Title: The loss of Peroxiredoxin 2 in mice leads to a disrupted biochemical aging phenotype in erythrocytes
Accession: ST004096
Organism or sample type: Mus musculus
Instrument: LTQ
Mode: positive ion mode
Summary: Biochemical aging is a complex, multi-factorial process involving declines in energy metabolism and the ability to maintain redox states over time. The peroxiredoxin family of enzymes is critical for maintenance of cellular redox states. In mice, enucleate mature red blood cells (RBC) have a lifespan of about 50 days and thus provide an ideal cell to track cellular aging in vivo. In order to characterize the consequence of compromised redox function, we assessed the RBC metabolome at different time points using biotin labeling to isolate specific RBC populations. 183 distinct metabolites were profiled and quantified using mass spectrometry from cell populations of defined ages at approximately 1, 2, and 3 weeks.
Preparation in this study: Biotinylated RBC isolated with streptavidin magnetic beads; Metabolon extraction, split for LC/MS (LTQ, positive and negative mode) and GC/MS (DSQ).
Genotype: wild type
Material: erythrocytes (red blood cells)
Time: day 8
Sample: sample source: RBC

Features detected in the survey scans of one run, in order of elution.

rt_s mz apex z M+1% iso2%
293 295.4 1.8e4 - - -
293 117.1 1.5e4 - - -
293 621.5 1.7e4 - - -
293 425.3 1.4e4 - - -
294 580.1 1.7e4 - - -
294 421.3 1.4e4 - - -
294 450.0 1.4e4 - - -
294 594.8 1.3e4 - - -
294 140.2 1.1e4 - - -
294 125.2 1.0e4 - - -
294 343.2 3.9e4 - - -
294 403.4 2.5e4 - - -
294 283.2 2.3e4 - - -
294 144.2 1.5e4 - - -
294 460.1 1.5e4 - - -
295 404.0 8.0e4 - - -
295 411.9 5.3e4 - - -
295 720.3 1.7e4 - - -
295 808.3 1.5e4 - - -
295 218.1 6.8e4 - - -
295 433.3 4.6e4 - - -
295 255.2 4.3e4 - - -
295 409.3 4.3e4 - - -
295 284.2 3.6e4 - - -
295 447.2 3.4e4 - - -
295 709.3 3.2e4 - - -
295 835.3 3.1e4 - - -
295 727.7 2.4e4 - - -
295 809.6 2.4e4 - - -
295 661.0 2.2e4 - - -
295 495.3 2.1e4 - - -
295 439.3 2.0e4 - - -
295 132.2 2.0e4 - - -
295 629.2 2.0e4 - - -
295 467.5 1.9e4 - - -
295 688.5 1.8e4 - - -
295 488.2 1.7e4 - - -
295 841.9 1.7e4 - - -
295 414.5 1.5e4 - - -
295 366.2 1.5e4 - - -
295 692.4 1.5e4 - - -
295 477.4 1.4e4 - - -
295 451.4 1.4e4 - - -
295 801.5 1.3e4 - - -
295 510.3 1.3e4 - - -
295 491.3 1.3e4 - - -
295 814.3 1.2e4 - - -
295 462.5 1.1e4 - - -
295 532.3 1.0e4 - - -
296 453.4 3.6e4 - - -
296 636.2 2.6e4 - - -
296 633.2 2.5e4 - - -
296 644.6 2.1e4 - - -
296 474.4 2.0e4 - - -
296 353.3 2.0e4 - - -
296 658.5 1.8e4 - - -
296 700.2 1.5e4 - - -
296 681.2 1.4e4 - - -
296 679.6 1.2e4 - - -
296 267.2 5.3e4 - - -
296 262.0 5.0e4 - - -
296 227.1 4.2e4 - - -
296 671.7 2.5e4 - - -
296 650.1 2.1e4 - - -
296 659.3 1.9e4 - - -
296 677.2 1.6e4 - - -
296 638.0 1.6e4 - - -
296 707.3 1.5e4 - - -
296 667.8 1.4e4 - - -
296 597.9 1.1e4 - - -
296 511.3 1.1e4 - - -
296 852.2 1.0e4 - - -
296 304.3 8.1e4 - - -
296 332.0 8.0e4 - - -
296 498.2 7.5e4 1 40 -
296 542.2 7.2e4 1 36 -
296 503.4 6.4e4 1 29 -
296 333.1 3.9e4 - - -
296 523.1 1.7e4 - - -
296 804.9 1.4e4 - - -
296 436.0 1.4e4 - - -
296 632.5 1.4e4 - - -
297 377.2 8.1e4 - - -
297 591.4 6.7e4 1 49 -
297 586.2 5.7e4 - - -
297 209.1 5.4e4 - - -
297 399.3 5.0e4 - - -
297 402.2 4.5e4 - - -
297 403.0 3.9e4 - - -
297 635.4 3.2e4 - - -
297 407.3 3.2e4 - - -
297 386.2 2.1e4 - - -
297 461.2 2.0e4 - - -
297 406.0 1.3e4 - - -
297 356.1 6.5e4 1 37 -
297 630.3 2.6e4 1 58 -
297 518.3 2.6e4 - - -
297 444.2 1.7e4 - - -
298 484.4 2.2e4 - - -
298 116.2 2.0e4 - - -
